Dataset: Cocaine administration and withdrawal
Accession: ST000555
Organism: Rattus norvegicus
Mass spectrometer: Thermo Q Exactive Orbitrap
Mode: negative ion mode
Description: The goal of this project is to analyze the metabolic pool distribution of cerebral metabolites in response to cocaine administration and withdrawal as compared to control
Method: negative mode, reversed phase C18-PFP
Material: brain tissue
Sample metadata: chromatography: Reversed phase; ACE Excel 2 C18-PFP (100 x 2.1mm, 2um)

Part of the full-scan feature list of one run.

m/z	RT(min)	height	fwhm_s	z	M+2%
985.0	5.19	6.2e3	3	-	-
965.9	5.19	6.1e3	3	-	-
956.5	5.19	5.8e3	2	-	-
754.7	5.19	5.8e3	5	-	-
949.8	5.19	5.6e3	4	-	-
908.6	5.19	5.3e3	4	-	-
417.2	5.19	1.9e4	3	1	-
343.3	5.19	1.4e4	5	-	-
847.9	5.19	1.2e4	4	-	-
483.3	5.19	1.2e4	1	-	-
388.2	5.19	1.0e4	2	-	-
389.5	5.19	1.0e4	2	-	-
962.4	5.19	1.0e4	2	1	-
675.3	5.19	9.3e3	2	-	-
360.6	5.19	8.9e3	2	-	-
919.2	5.19	8.7e3	4	-	-
289.1	5.19	8.2e3	5	-	-
744.2	5.19	6.9e3	5	-	-
718.4	5.19	6.7e3	1	-	-
491.2	5.19	6.2e3	4	-	-
539.3	5.19	6.2e3	9	-	-
485.3	5.19	6.0e3	9	-	-
692.6	5.19	5.9e3	6	-	-
387.2	5.20	1.9e4	4	-	-
755.1	5.20	8.0e3	5	-	-
551.0	5.20	6.6e3	4	-	-
389.2	5.20	6.6e3	4	-	-
189.1	5.20	6.5e3	3	-	-
937.5	5.20	6.5e3	2	-	-
647.3	5.20	6.4e3	3	-	-
195.1	5.20	5.6e3	2	-	-
277.2	5.21	2.5e4	2	-	-
562.9	5.21	2.5e4	1	1	-
461.3	5.21	2.1e4	4	1	-
460.6	5.21	9.8e3	9	-	-
991.1	5.21	8.5e3	3	-	-
423.1	5.21	7.2e3	4	-	-
395.3	5.21	6.7e3	5	-	-
669.4	5.21	6.6e3	2	-	-
865.8	5.21	6.3e3	2	-	-
693.3	5.21	5.8e3	4	-	-
403.2	5.21	3.0e4	2	1	-
810.4	5.21	1.8e4	4	-	-
382.2	5.21	1.4e4	2	-	-
486.5	5.21	1.2e4	2	-	-
450.5	5.21	1.0e4	4	-	-
914.1	5.21	9.6e3	2	-	-
841.1	5.21	6.9e3	5	-	-
467.2	5.21	5.6e3	3	-	-
906.2	5.21	5.4e3	2	1	-
380.8	5.22	3.7e4	2	-	-
309.2	5.22	1.6e4	4	-	-
375.2	5.22	1.5e4	3	-	-
432.3	5.22	1.1e4	2	-	-
365.3	5.22	9.9e3	2	-	-
629.5	5.22	8.9e3	4	-	-
486.9	5.22	7.4e3	3	-	-
390.2	5.22	7.0e3	3	-	-
775.1	5.22	7.0e3	3	-	-
368.3	5.22	6.8e3	7	-	-
306.2	5.22	6.5e3	4	-	-
546.5	5.22	6.4e3	6	-	-
583.9	5.22	6.1e3	3	-	-
873.5	5.22	6.1e3	4	-	-
663.4	5.23	3.1e4	3	-	-
464.6	5.23	2.5e4	3	1	-
770.8	5.23	2.4e4	1	-	-
371.1	5.23	2.3e4	3	-	-
307.2	5.23	2.0e4	2	-	-
902.3	5.23	2.0e4	4	-	-
243.1	5.23	1.3e4	3	-	-
905.5	5.23	1.1e4	2	-	-
129.0	5.23	9.3e3	10	-	-
181.0	5.23	8.5e3	5	-	-
158.2	5.23	7.3e3	2	-	-
735.2	5.23	6.6e3	6	-	-
700.7	5.23	6.6e3	5	-	-
583.0	5.23	6.3e3	4	-	-
165.1	5.23	6.1e3	5	-	-
581.1	5.23	2.7e4	2	-	-
720.8	5.23	2.4e4	3	-	-
604.9	5.23	2.3e4	2	-	-
361.4	5.23	2.0e4	2	-	-
457.3	5.23	2.0e4	2	-	-
971.2	5.23	1.9e4	2	-	-
635.1	5.23	1.9e4	3	1	-
859.2	5.23	1.9e4	5	-	-
504.7	5.23	1.8e4	2	-	-
477.3	5.23	1.7e4	3	-	-
537.6	5.23	1.7e4	3	1	-
644.6	5.23	1.6e4	2	-	-
440.3	5.23	1.5e4	3	-	-
334.3	5.23	1.5e4	4	-	-
799.7	5.23	1.5e4	2	-	-
719.3	5.23	1.5e4	2	-	-
164.2	5.23	1.3e4	2	-	-
553.6	5.23	1.3e4	3	-	-
451.4	5.23	1.3e4	3	-	-
773.1	5.23	1.3e4	3	-	-
702.5	5.23	1.3e4	2	-	-
463.2	5.23	1.2e4	5	-	-
597.4	5.23	1.2e4	5	-	-
522.9	5.23	1.2e4	3	-	-
836.6	5.23	1.1e4	6	-	-
308.3	5.23	1.1e4	2	-	-
760.1	5.23	9.2e3	4	-	-
453.4	5.23	8.2e3	6	-	-
756.3	5.23	8.2e3	5	-	-
746.1	5.23	8.0e3	3	-	-
870.8	5.23	8.0e3	3	-	-
231.2	5.23	7.8e3	3	-	-
744.8	5.23	7.7e3	3	-	-
665.4	5.23	6.8e3	5	-	-
600.5	5.23	6.5e3	2	-	-
246.1	5.24	2.5e4	3	-	-
898.9	5.24	2.3e4	1	-	-
516.2	5.24	2.2e4	2	-	-
913.4	5.24	2.1e4	2	-	-
391.3	5.24	2.0e4	2	-	-
988.0	5.24	1.8e4	3	-	-
604.0	5.24	1.7e4	3	-	-
396.5	5.24	1.6e4	3	-	-
205.2	5.24	1.5e4	3	-	-
742.8	5.24	1.4e4	3	-	-
284.1	5.24	1.3e4	2	-	-
378.2	5.24	1.2e4	2	-	-
435.4	5.24	1.2e4	2	-	-
941.2	5.24	1.1e4	2	-	-
377.3	5.24	1.1e4	2	-	-
472.3	5.24	1.1e4	5	-	-
803.0	5.24	1.0e4	3	-	-
961.4	5.24	9.9e3	2	-	-
466.7	5.24	9.4e3	3	-	-
692.4	5.24	9.1e3	3	-	-
850.0	5.24	8.5e3	6	-	-
964.9	5.24	8.1e3	3	-	-
943.6	5.24	7.5e3	5	-	-
652.2	5.24	7.5e3	6	-	-
209.2	5.24	6.9e3	3	-	-
673.4	5.24	6.1e3	4	-	-
613.3	5.24	6.0e3	4	-	-
328.3	5.24	5.7e3	9	-	-
981.3	5.24	5.6e3	3	-	-
364.9	5.25	3.1e4	1	-	-
635.4	5.25	2.3e4	2	-	-
448.9	5.25	2.2e4	2	-	-
517.3	5.25	1.9e4	3	-	-
401.1	5.25	1.8e4	4	-	-
903.0	5.25	1.7e4	2	1	-
319.2	5.25	1.6e4	2	-	-
570.1	5.25	1.5e4	2	-	-
409.3	5.25	1.5e4	3	-	-
811.5	5.25	1.5e4	4	-	-
488.5	5.25	1.4e4	2	-	-
545.3	5.25	1.4e4	2	-	-
726.7	5.25	1.4e4	3	-	-
709.2	5.25	1.3e4	2	-	-
454.3	5.25	1.3e4	5	-	-
554.6	5.25	1.1e4	1	-	-
850.5	5.25	1.1e4	3	-	-
511.2	5.25	1.1e4	3	-	-
179.1	5.25	9.8e3	6	-	-
975.0	5.25	9.0e3	2	-	-
207.0	5.25	8.9e3	3	-	-
982.6	5.25	8.9e3	3	-	-
270.3	5.25	8.4e3	4	-	-
745.5	5.25	8.4e3	3	-	-
670.7	5.25	8.2e3	6	-	-
891.5	5.25	7.8e3	3	-	-
631.4	5.25	6.7e3	3	-	-
738.6	5.25	5.9e3	3	-	-
622.6	5.25	5.6e3	3	-	-
294.4	5.25	2.9e4	4	-	-
864.0	5.25	2.2e4	5	-	-
873.9	5.25	1.8e4	2	-	-
317.3	5.25	1.7e4	1	-	-
411.4	5.25	1.4e4	2	-	-
912.6	5.25	1.4e4	4	-	-
674.6	5.25	1.3e4	6	-	-
565.2	5.25	1.2e4	6	-	-
722.5	5.25	1.2e4	4	1	-
647.9	5.25	1.2e4	3	-	-
842.3	5.25	1.1e4	5	-	-
656.2	5.25	9.9e3	3	-	-
729.6	5.25	9.9e3	2	-	-
691.4	5.25	9.6e3	3	-	-
764.7	5.25	9.1e3	2	-	-
566.2	5.25	8.8e3	5	-	-
342.4	5.25	8.3e3	4	-	-
512.5	5.25	7.5e3	3	-	-
976.9	5.25	7.4e3	2	-	-
690.7	5.25	7.1e3	4	-	-
492.2	5.25	5.8e3	5	-	-
759.5	5.25	5.6e3	2	-	-
415.0	5.26	2.0e4	2	-	-
425.2	5.26	1.5e4	5	-	-
369.4	5.26	1.2e4	6	-	-
513.1	5.26	9.8e3	5	-	-
621.0	5.26	9.6e3	3	-	-
93.0	5.26	9.2e3	5	-	-
